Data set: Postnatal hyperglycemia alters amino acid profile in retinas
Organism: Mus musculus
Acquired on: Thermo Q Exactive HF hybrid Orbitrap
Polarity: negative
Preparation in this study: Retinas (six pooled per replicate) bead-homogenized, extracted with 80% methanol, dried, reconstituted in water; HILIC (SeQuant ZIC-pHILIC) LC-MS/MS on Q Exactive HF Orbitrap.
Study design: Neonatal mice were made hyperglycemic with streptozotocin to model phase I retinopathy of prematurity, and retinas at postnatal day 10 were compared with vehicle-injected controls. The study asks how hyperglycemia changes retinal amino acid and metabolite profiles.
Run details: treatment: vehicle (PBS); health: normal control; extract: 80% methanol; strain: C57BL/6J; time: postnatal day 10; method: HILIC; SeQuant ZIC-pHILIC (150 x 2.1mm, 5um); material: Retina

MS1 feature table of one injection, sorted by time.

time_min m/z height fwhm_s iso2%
20.56 94.9625 2.5e4 10 -
20.58 166.0534 8.4e4 250 -
20.61 187.1192 1.2e5 23 -
20.61 93.0178 4.7e4 11 -
20.63 94.9959 2.6e4 22 -
20.63 209.1014 1.8e4 21 -
20.68 194.9390 1.7e4 38 -
20.70 91.0364 1.7e4 17 -
20.77 195.9051 2.0e4 55 -
20.81 117.9275 2.6e4 47 -
20.81 91.0053 1.8e4 32 -
20.88 94.9962 2.6e4 23 -
20.91 194.9051 1.4e5 59 -
20.91 106.0399 8.1e4 7 -
20.91 94.9631 2.9e4 26 -
20.91 107.0351 1.9e4 6 -
21.09 258.8910 2.8e4 161 -
21.09 194.9391 1.9e4 59 -
21.11 280.8731 2.4e4 162 -
21.11 91.0051 1.7e4 12 -
21.14 94.9626 2.6e4 11 -
21.16 106.0399 1.3e5 6 -
21.16 107.0352 2.6e4 7 -
21.18 98.9657 2.4e4 521 -
21.18 164.9385 2.1e4 164 -
21.23 91.0386 2.0e4 19 -
21.25 91.0365 1.7e4 10 -
21.28 346.8451 1.9e4 177 -
21.32 322.8621 2.0e4 167 -
21.46 93.0178 4.3e4 21 -
21.46 256.8902 3.1e4 168 -
21.53 94.9959 2.5e4 18 -
21.55 91.0388 2.1e4 18 -
21.62 180.9572 1.7e4 184 -
21.67 93.0178 4.2e4 8 -
21.81 93.0178 4.7e4 8 -
21.83 94.9626 2.5e4 15 -
21.83 91.0051 1.8e4 15 -
21.90 134.9601 3.3e4 544 -
21.92 91.0389 2.0e4 30 -
21.99 94.9631 2.7e4 42 -
22.01 93.0178 4.3e4 14 -
22.06 94.9962 2.5e4 11 -
22.06 194.9391 2.1e4 62 -
22.06 91.0367 1.8e4 24 -
22.18 106.0399 6.1e4 7 -
22.18 158.9336 3.3e4 215 -
22.18 91.0050 1.9e4 21 -
22.22 94.9625 2.3e4 29 -
22.27 93.0178 5.5e4 10 -
22.27 406.9023 2.1e4 192 -
22.38 250.9474 2.9e4 174 -
22.40 93.0177 4.3e4 8 -
22.43 296.8828 1.9e4 162 -
22.45 94.9958 1.8e4 6 -
22.47 328.9249 2.5e4 172 -
22.52 94.9631 2.5e4 8 -
22.54 94.9961 2.4e4 12 -
22.57 106.0399 4.8e4 8 -
22.61 93.0178 4.6e4 12 -
22.70 172.9694 3.4e4 217 -
22.73 94.9631 2.8e4 12 -
22.73 254.9188 2.6e4 184 -
22.73 94.9965 2.3e4 11 -
22.75 222.9144 1.7e5 221 -
22.75 93.0178 4.5e4 11 -
22.77 91.0365 1.8e4 11 -
22.84 94.9960 2.4e4 10 -
22.84 91.0389 2.1e4 18 -
22.84 194.9515 1.9e4 171 -
22.98 196.9349 4.2e4 210 -
23.00 235.9041 4.2e4 188 -
23.00 94.9964 2.3e4 10 -
23.07 93.0178 4.6e4 25 -
23.10 262.9072 1.1e5 218 -
23.12 91.0050 1.9e4 30 -
23.17 306.8971 1.7e4 213 -
23.19 288.8866 5.4e4 184 -
23.28 255.9005 4.0e4 154 -
23.28 341.8686 3.0e4 68 -
23.28 94.9631 2.5e4 32 -
23.28 224.9059 2.4e4 218 -
23.30 328.8791 9.1e4 209 -
23.30 368.8719 2.0e4 73 -
23.35 94.9624 2.1e4 8 -
23.35 308.8887 1.9e4 64 -
23.37 93.0178 4.7e4 11 -
23.37 361.8650 3.1e4 62 -
23.40 91.0388 2.3e4 17 -
23.42 394.8509 6.6e4 78 -
23.44 264.9082 2.4e4 218 -
23.47 96.9871 1.7e4 29 -
23.49 94.9959 2.3e4 42 -
23.51 93.0177 4.4e4 6 -
23.56 160.9090 3.5e4 28 -
23.56 264.8988 1.7e4 207 -
23.60 156.9074 1.1e5 25 31
23.67 93.0178 5.5e4 11 -
23.67 114.9352 4.1e4 17 -
23.67 91.0388 2.1e4 8 -
23.67 91.0054 2.0e4 32 -
23.70 308.8828 3.7e4 77 -
23.72 94.9961 2.4e4 52 -
23.74 96.9763 6.6e4 61 -
23.88 414.8468 1.8e4 64 -
23.93 93.0177 4.7e4 8 -
23.93 94.9624 1.9e4 10 -
23.95 238.9126 3.6e4 73 -
23.95 447.8331 1.7e4 57 -
24.00 434.8434 4.0e4 68 -
24.00 500.8155 3.4e4 40 -
24.00 361.8711 1.8e4 19 -
24.02 291.8950 1.1e5 58 -
24.02 344.8771 9.9e4 47 -
24.02 311.8913 7.8e4 40 -
24.02 258.9090 3.8e4 64 -
24.04 364.8733 7.8e4 28 -
24.04 503.8240 3.2e4 23 -
24.04 370.8725 1.8e4 71 -
24.06 397.8592 6.9e4 28 -
24.09 417.8554 5.4e4 30 -
24.09 470.8377 3.0e4 20 -
24.09 609.7885 2.0e4 19 -
24.11 91.0386 2.2e4 15 -
24.13 523.8201 2.5e4 27 -
24.13 353.8883 1.8e4 26 -
24.13 376.8649 1.7e4 26 -
24.16 450.8416 5.5e4 24 -
24.16 556.8062 2.9e4 24 -
24.16 662.7712 2.0e4 24 -
24.18 101.0230 2.6e4 10 -
24.20 576.8022 1.8e4 19 -
24.25 101.0230 2.0e4 5 -
24.27 145.9823 7.5e4 8 -
24.35 101.9796 6.0e4 10 -
24.35 579.8107 5.2e4 37 -
24.37 100.9657 1.4e5 15 -
24.37 93.0177 6.0e4 39 -
24.37 122.9412 3.5e4 10 -
24.37 228.8673 2.5e4 9 -
24.40 162.9206 6.4e4 10 -
24.40 789.4045 4.3e4 9 -
24.40 401.3693 4.2e4 44 -
24.40 92.0242 3.5e4 160 -
24.40 188.8905 3.1e4 10 -
24.40 184.9207 2.1e4 12 -
24.40 79.9974 1.8e4 12 -
24.42 515.8501 3.2e4 34 -
24.42 908.7046 2.4e4 16 -
24.42 409.8860 2.4e4 25 -
24.42 504.8595 2.2e4 39 -
24.42 817.3989 2.2e4 7 -
24.42 707.7701 2.1e4 18 -
24.42 950.6863 2.0e4 26 -
24.45 91.0387 2.9e4 23 -
24.45 736.7982 2.1e4 10 -
24.47 732.0920 3.3e4 29 -
24.47 118.9171 2.3e4 20 -
24.47 686.2770 1.9e4 13 -
24.49 228.9570 1.6e5 28 -
24.49 718.7618 1.3e5 31 -
24.49 389.8769 8.7e4 41 -
24.49 144.9425 5.4e4 23 -
24.49 158.9335 3.2e4 34 -
24.49 877.7085 3.0e4 23 -
24.49 222.8554 2.6e4 26 -
24.49 613.7997 2.6e4 27 -
24.49 91.0050 2.6e4 45 -
24.49 760.7531 2.0e4 24 -
24.51 824.7264 1.6e5 37 -
24.51 100.0004 1.3e5 28 -
24.51 738.7574 8.4e4 29 -
24.51 431.8677 6.0e4 39 -
24.51 186.9713 6.0e4 26 -
24.51 200.9564 5.4e4 34 -
24.51 754.0828 4.9e4 16 -
24.51 524.8687 4.2e4 14 -
24.51 621.8145 2.9e4 29 -
24.51 630.8338 2.1e4 8 -
24.51 270.9282 1.7e4 20 -
24.51 822.7529 1.7e4 20 -
24.51 125.0038 1.7e4 12 -
24.54 202.9517 1.6e5 20 -
24.54 348.3871 6.0e4 33 -
24.54 114.9351 6.0e4 115 -
24.54 325.9035 4.5e4 13 -
24.54 196.9348 3.9e4 34 -
24.54 767.4146 3.7e4 14 -
24.54 222.8580 3.0e4 10 -
24.54 418.9042 2.6e4 14 -
24.54 190.9540 2.6e4 20 -
24.54 185.9751 2.1e4 17 -
24.54 944.0203 2.0e4 16 -
24.54 101.0227 1.7e4 12 -
24.56 559.8144 8.2e4 37 -
24.56 632.7931 6.6e4 31 -
24.56 683.4399 5.5e4 23 -
24.56 860.0475 3.5e4 16 -
24.56 526.8283 3.3e4 38 -
24.56 568.8326 3.0e4 25 -
24.56 895.3700 2.6e4 27 -
24.56 295.4049 2.5e4 14 -
24.56 739.2588 2.1e4 15 -
24.56 537.8322 2.0e4 39 -
24.56 224.9057 1.9e4 25 -
24.56 208.9532 1.7e4 19 -
24.58 546.8250 1.2e5 35 -
24.58 665.7793 9.7e4 35 -
24.58 462.8685 8.6e4 21 -
24.58 930.6913 7.0e4 34 -
24.58 771.7438 6.1e4 33 -
24.58 654.7883 4.3e4 31 -
24.58 114.9357 3.7e4 8 -
24.58 134.9720 3.5e4 32 -
24.58 802.7382 2.4e4 37 -
24.58 557.8411 2.0e4 32 -
24.60 314.8996 7.9e4 35 -
24.60 143.9903 3.3e4 25 -
24.60 480.8529 2.8e4 17 -
24.60 526.8412 2.8e4 38 -
24.60 294.8114 2.1e4 17 -
24.60 82.9735 1.7e4 22 -
24.62 162.9220 1.1e5 8 -
24.62 685.7749 7.1e4 37 -
24.62 453.8498 5.8e4 37 -
24.62 188.9863 4.3e4 18 -
24.62 368.3834 4.0e4 42 -
24.62 84.9895 3.6e4 24 -
24.62 897.7045 3.2e4 25 -
24.62 420.8770 3.2e4 23 -
24.62 473.8590 3.1e4 35 -
24.62 134.9844 3.1e4 48 -
24.62 838.0567 2.8e4 16 -
24.62 91.0388 2.6e4 42 -
24.62 694.8060 2.2e4 9 -
24.62 535.8600 2.1e4 8 -
24.62 696.7720 1.7e4 27 -
24.64 101.9877 1.6e5 36 -
24.64 162.9969 1.1e5 9 -
24.64 168.9606 6.6e4 26 -
24.64 228.9949 5.5e4 13 -
24.64 166.9958 5.0e4 13 -
24.64 122.9915 4.8e4 13 -
24.64 791.7396 4.5e4 33 -
24.64 145.0062 4.3e4 18 -
24.64 844.7211 3.5e4 11 -
24.64 185.0134 3.1e4 13 -
24.64 590.8149 3.0e4 24 -
24.64 546.8501 3.0e4 13 -
24.64 451.8772 2.6e4 13 -
24.64 207.9525 2.4e4 24 -
24.64 80.0237 2.1e4 13 -
24.64 613.2984 2.1e4 10 -
24.64 294.9962 1.8e4 8 -
24.66 106.0398 1.1e5 6 -
24.66 109.0394 3.4e4 5 -
24.66 266.9288 3.1e4 25 -
24.66 666.2809 2.0e4 28 -
24.69 873.3796 2.2e4 32 -
24.69 150.9614 2.1e4 21 -
24.69 601.8058 1.9e4 28 -
24.71 610.8235 1.8e4 14 -
24.71 160.9637 1.7e4 42 -
24.75 91.0364 2.4e4 18 -
24.75 178.9744 1.8e4 21 -
24.79 746.7435 2.0e4 9 -
24.81 840.7001 2.8e4 9 -
24.81 693.7620 2.4e4 7 -
24.81 640.7799 1.9e4 9 -
24.84 408.8545 8.8e4 11 -
24.84 375.8688 6.7e4 11 -
24.84 93.0177 5.5e4 18 -
24.84 620.7838 2.6e4 8 -
24.84 461.8370 2.2e4 8 -
24.84 734.7352 2.1e4 9 -
24.84 673.7664 1.9e4 14 -
24.84 567.8008 1.7e4 9 -
24.86 355.8724 1.0e5 11 -
24.86 628.7708 3.8e4 9 -
24.86 456.8343 3.8e4 12 -
24.86 522.8061 3.8e4 12 -
24.86 562.7989 2.1e4 11 -
24.88 100.9662 6.8e4 14 -
24.91 416.8416 1.5e5 11 -
24.91 310.8772 1.4e5 15 -
24.91 350.8697 1.1e5 14 -
24.91 288.8953 5.5e4 15 -
24.91 363.8594 3.9e4 10 -
24.91 424.8286 3.7e4 7 -
24.91 500.8244 3.1e4 12 -
24.91 383.8558 2.0e4 8 -
24.93 371.8464 3.3e4 6 -
24.93 538.7802 2.8e4 8 -
24.93 516.7984 2.6e4 7 -
24.93 472.8083 2.4e4 10 -
24.93 372.8777 2.3e4 16 -
24.93 644.7448 2.2e4 8 -
24.95 432.8154 8.0e4 7 -
24.95 366.8438 5.6e4 9 -
24.95 266.9133 2.8e4 17 -
24.95 554.7543 2.0e4 10 -
24.95 379.8333 1.8e4 6 -
24.98 200.9410 1.6e5 31 8
24.98 326.8511 9.9e4 10 -
24.98 448.7895 5.2e4 9 -
24.98 184.9285 4.7e4 34 -
24.98 388.8518 2.3e4 10 -
24.98 532.7725 1.7e4 7 -
25.00 260.8793 1.6e5 11 -
25.00 304.8692 5.8e4 11 -
25.00 156.9509 4.5e4 38 -
25.00 464.7632 3.3e4 9 -
25.00 382.8177 3.2e4 9 -
25.00 238.8882 2.8e4 14 -
25.00 262.8774 2.4e4 13 -
25.03 342.8250 7.4e4 10 -
25.03 244.9311 5.0e4 32 -
25.03 404.8255 3.0e4 11 -
25.03 344.8231 1.8e4 10 -
25.05 140.9384 3.7e4 30 -
25.05 94.9628 2.4e4 7 -
25.05 442.7815 1.7e4 8 -
25.07 96.9762 5.3e4 35 -
25.07 480.7374 2.7e4 10 -
25.07 398.7916 2.5e4 12 -
25.12 94.9960 2.2e4 33 -
25.16 194.9071 6.2e4 41 -
25.24 161.9563 4.1e4 45 -
25.24 91.0053 2.4e4 25 -
25.27 278.8514 7.4e4 30 -
25.27 416.7637 2.3e4 26 -
25.27 482.7999 2.1e4 23 -
25.27 658.6684 2.0e4 20 -
25.29 458.7555 3.5e4 29 -
25.29 194.9484 2.3e4 51 -
25.29 905.0564 1.8e4 22 -
25.29 217.9184 1.8e4 9 -
25.31 254.8624 1.1e5 38 -
25.31 282.8872 1.1e5 38 -
25.31 201.9058 3.1e4 23 -
25.31 100.9635 2.5e4 34 -
25.31 156.9186 2.4e4 24 -
25.31 384.8417 2.4e4 19 -
25.31 182.9094 2.1e4 21 -
25.31 284.8853 1.9e4 38 -
25.34 118.9625 1.4e5 36 -
25.34 160.9107 1.3e5 14 -
25.34 93.0177 5.9e4 19 -
25.34 414.7655 5.4e4 27 -
25.34 322.8412 5.4e4 30 -
25.34 91.0387 3.5e4 17 -
25.34 402.8136 3.3e4 21 -
25.34 460.8181 3.0e4 21 -
25.34 134.9690 2.9e4 23 -
25.34 487.7508 2.5e4 11 -
25.34 498.7095 2.4e4 20 -
25.36 242.8945 1.1e5 25 -
25.36 574.6864 6.2e4 22 53
25.36 399.8209 5.8e4 20 -
25.36 600.7285 5.5e4 20 -
25.36 520.7562 5.3e4 17 -
25.36 378.7692 4.5e4 20 -
25.36 120.9986 3.9e4 27 -
25.36 736.6432 3.3e4 22 -
25.36 240.8627 3.2e4 21 -
25.36 72.9570 2.4e4 28 -
25.36 190.8815 2.3e4 23 -
25.36 161.9435 2.2e4 17 -
25.36 272.8373 2.2e4 28 -
25.36 596.6682 2.2e4 25 -
25.36 652.5959 1.9e4 22 -
25.36 134.9244 1.8e4 39 -
25.36 628.5190 1.8e4 25 -
25.36 279.3428 1.8e4 25 -
25.36 222.8907 1.8e4 34 -
25.36 174.9228 1.7e4 8 -
25.39 598.7307 1.2e5 20 -
25.39 420.7996 1.1e5 30 -
25.39 159.9643 7.3e4 27 -
25.39 674.6425 6.3e4 20 -
25.39 360.7973 5.4e4 27 -
25.39 117.9536 4.2e4 44 -
25.39 92.0242 4.1e4 90 -
25.39 202.9006 3.9e4 27 -
25.39 676.6405 3.7e4 20 -
25.39 232.9046 2.8e4 32 -
25.39 196.9250 2.6e4 31 -
25.39 650.5979 2.5e4 21 -
25.39 798.6434 2.5e4 16 -
25.39 752.5533 2.4e4 11 -
25.39 540.7262 2.3e4 11 -
25.39 556.7070 2.2e4 16 -
25.39 714.5967 2.2e4 17 -
25.39 836.5998 2.1e4 15 -
25.39 505.7299 2.1e4 23 -
25.39 516.6813 1.8e4 16 -
25.39 140.9697 1.8e4 17 -
25.39 522.7540 1.8e4 29 -
25.39 353.5423 1.7e4 17 -
25.39 238.9246 1.7e4 16 -
